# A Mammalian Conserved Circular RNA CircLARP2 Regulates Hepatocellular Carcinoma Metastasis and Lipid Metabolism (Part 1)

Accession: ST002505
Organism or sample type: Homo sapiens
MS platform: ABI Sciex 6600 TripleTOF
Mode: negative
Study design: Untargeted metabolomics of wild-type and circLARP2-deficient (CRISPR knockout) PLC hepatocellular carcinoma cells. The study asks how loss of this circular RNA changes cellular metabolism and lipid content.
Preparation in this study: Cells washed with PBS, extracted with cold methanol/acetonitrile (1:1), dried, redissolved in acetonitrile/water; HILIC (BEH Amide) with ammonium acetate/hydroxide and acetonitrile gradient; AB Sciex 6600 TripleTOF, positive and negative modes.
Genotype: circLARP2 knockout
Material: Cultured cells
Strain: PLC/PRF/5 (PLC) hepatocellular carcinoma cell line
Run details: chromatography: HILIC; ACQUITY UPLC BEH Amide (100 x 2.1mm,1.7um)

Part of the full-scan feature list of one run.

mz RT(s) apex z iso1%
256.059 248 4.2e3 - -
661.041 248 2.8e3 - -
310.932 248 2.4e3 - -
240.002 248 2.2e3 - -
585.989 248 2.1e3 1 24
565.061 248 1.0e3 - -
310.113 248 7.8e3 - -
563.061 248 4.4e3 - -
116.050 248 4.2e3 - -
331.069 248 3.6e3 - -
635.347 248 3.4e3 1 31
246.077 248 2.5e3 - -
369.023 248 2.3e3 - -
134.943 248 2.1e3 - -
759.015 248 2.0e3 - -
163.563 248 2.0e3 - -
103.054 248 2.0e3 - -
640.024 248 1.4e3 - -
465.080 248 1.3e3 - -
531.933 248 1.1e3 - -
729.885 248 1.0e3 - -
754.931 248 1.0e3 - -
444.073 249 8.0e3 - -
142.066 249 2.4e3 - -
159.092 249 2.0e3 - -
504.095 249 2.0e3 - -
424.170 249 1.6e3 - -
225.088 249 1.4e3 - -
446.069 249 1.4e3 - -
202.072 249 1.3e3 - -
435.955 249 1.1e3 - -
261.228 249 1.1e3 - -
459.999 250 5.9e3 1 16
534.967 250 5.0e3 - -
497.014 250 3.4e3 - -
483.088 250 2.2e3 - -
542.055 250 2.0e3 - -
654.957 250 1.9e3 - -
536.971 250 1.9e3 - -
100.040 250 1.6e3 - -
596.992 250 1.4e3 - -
949.895 250 1.3e3 - -
856.997 250 1.2e3 - -
70.029 250 1.1e3 - -
653.958 250 7.4e3 1 28
119.035 250 7.3e3 - -
751.932 250 6.5e3 - -
399.038 250 4.5e3 1 19
280.107 250 4.4e3 - -
497.005 250 4.0e3 - -
753.932 250 3.5e3 - -
594.988 250 3.5e3 - -
284.979 250 3.2e3 - -
112.040 250 2.1e3 - -
590.837 250 2.1e3 - -
230.923 250 1.8e3 - -
888.926 250 1.6e3 - -
634.947 250 1.6e3 - -
142.050 250 1.3e3 - -
774.864 250 1.2e3 - -
755.935 250 1.1e3 - -
61.018 251 5.1e3 - -
849.912 251 4.4e3 1 31
459.005 251 3.6e3 - -
336.970 251 3.4e3 - -
632.943 251 2.7e3 - -
624.830 251 2.0e3 - -
792.949 251 1.4e3 - -
1047.862 251 1.2e3 - -
1045.873 251 1.2e3 - -
828.905 251 1.2e3 - -
508.886 251 1.2e3 - -
351.179 252 7.1e3 1 21
529.082 252 4.9e3 1 30
470.109 252 1.8e3 - -
949.880 252 1.4e3 - -
694.969 252 1.2e3 - -
372.133 252 9.2e3 - -
410.089 252 5.0e3 - -
725.031 252 3.4e3 1 39
752.936 252 2.1e3 - -
552.007 252 2.0e3 - -
212.089 252 1.8e3 - -
666.066 252 1.7e3 - -
825.009 252 1.7e3 - -
764.044 252 1.4e3 - -
497.947 252 1.4e3 - -
862.017 252 1.3e3 - -
922.994 252 1.1e3 - -
597.929 252 1.0e3 - -
258.076 253 7.1e3 - -
627.056 253 5.9e3 1 24
497.086 253 5.5e3 1 18
129.686 253 4.1e3 - -
288.048 253 3.8e3 - -
622.829 253 2.5e3 - -
855.866 253 2.5e3 - -
204.021 253 2.4e3 - -
454.022 253 1.9e3 - -
791.876 253 1.4e3 - -
693.906 253 1.4e3 - -
918.768 253 1.3e3 - -
595.933 253 1.3e3 - -
1084.943 253 1.3e3 - -
793.877 253 1.2e3 - -
989.825 253 1.2e3 - -
577.969 253 1.2e3 - -
764.124 253 1.2e3 - -
1018.967 253 1.1e3 - -
889.861 253 1.1e3 - -
397.115 254 6.8e3 - -
791.028 254 4.7e3 - -
146.045 254 3.6e3 - -
566.168 254 3.5e3 1 27
659.911 254 2.9e3 - -
524.852 254 2.5e3 - -
762.124 254 2.2e3 - -
860.091 254 1.7e3 - -
920.985 254 1.6e3 - -
399.110 254 1.5e3 - -
666.150 254 1.4e3 - -
862.098 254 1.4e3 - -
649.980 254 1.1e3 - -
1112.845 254 1.1e3 - -
958.074 254 1.0e3 - -
1180.931 254 1.0e3 - -
1011.877 254 7.6e3 1 31
301.137 254 7.5e3 - -
887.002 254 5.0e3 - -
330.897 254 3.7e3 - -
257.966 254 3.4e3 - -
525.992 254 3.4e3 - -
428.875 254 2.7e3 - -
227.355 254 2.2e3 - -
1113.859 254 1.9e3 1 27
1051.822 254 1.8e3 - -
230.927 254 1.7e3 - -
596.078 254 1.7e3 - -
88.038 254 1.7e3 - -
338.928 254 1.6e3 - -
526.850 254 1.5e3 - -
793.026 254 1.4e3 - -
386.021 254 1.1e3 - -
632.887 254 1.0e3 - -
356.939 255 8.9e3 - -
748.853 255 7.6e3 1 21
1109.858 255 5.3e3 1 31
156.506 255 4.8e3 - -
845.831 255 4.5e3 - -
819.924 255 3.9e3 1 19
426.877 255 3.9e3 - -
917.902 255 3.8e3 - -
888.996 255 3.8e3 1 32
242.039 255 3.2e3 - -
757.886 255 3.0e3 - -
984.974 255 2.9e3 1 31
1082.958 255 2.7e3 1 39
820.790 255 2.6e3 - -
257.973 255 2.2e3 - -
953.841 255 2.2e3 - -
254.176 255 1.6e3 - -
1078.720 255 1.6e3 - -
848.833 255 1.6e3 - -
676.899 255 1.6e3 - -
690.800 255 1.4e3 - -
282.083 255 1.3e3 - -
1016.735 255 1.2e3 - -
630.904 255 1.1e3 - -
1149.796 255 1.1e3 - -
532.932 255 1.1e3 - -
552.894 256 7.2e3 1 22
1040.789 256 6.7e3 1 31
328.899 256 6.6e3 - -
846.829 256 5.1e3 - -
944.816 256 5.0e3 1 30
688.809 256 3.2e3 - -
980.743 256 2.8e3 - -
399.974 256 2.7e3 - -
818.796 256 2.1e3 - -
651.872 256 2.0e3 - -
916.761 256 1.7e3 - -
449.510 256 1.6e3 - -
1178.705 256 1.3e3 - -
918.757 256 1.2e3 - -
142.973 256 1.2e3 - -
1136.758 256 5.4e3 1 33
1140.763 256 2.4e3 - -
588.830 257 6.0e3 1 17
882.765 257 5.3e3 1 18
784.790 257 4.1e3 1 23
408.911 257 3.6e3 - -
336.964 257 3.5e3 - -
490.853 257 3.4e3 - -
330.901 257 3.2e3 - -
982.740 257 2.1e3 1 33
655.964 257 1.7e3 - -
886.762 257 1.3e3 - -
604.860 257 1.3e3 - -
955.836 257 1.3e3 - -
1051.806 257 1.3e3 - -
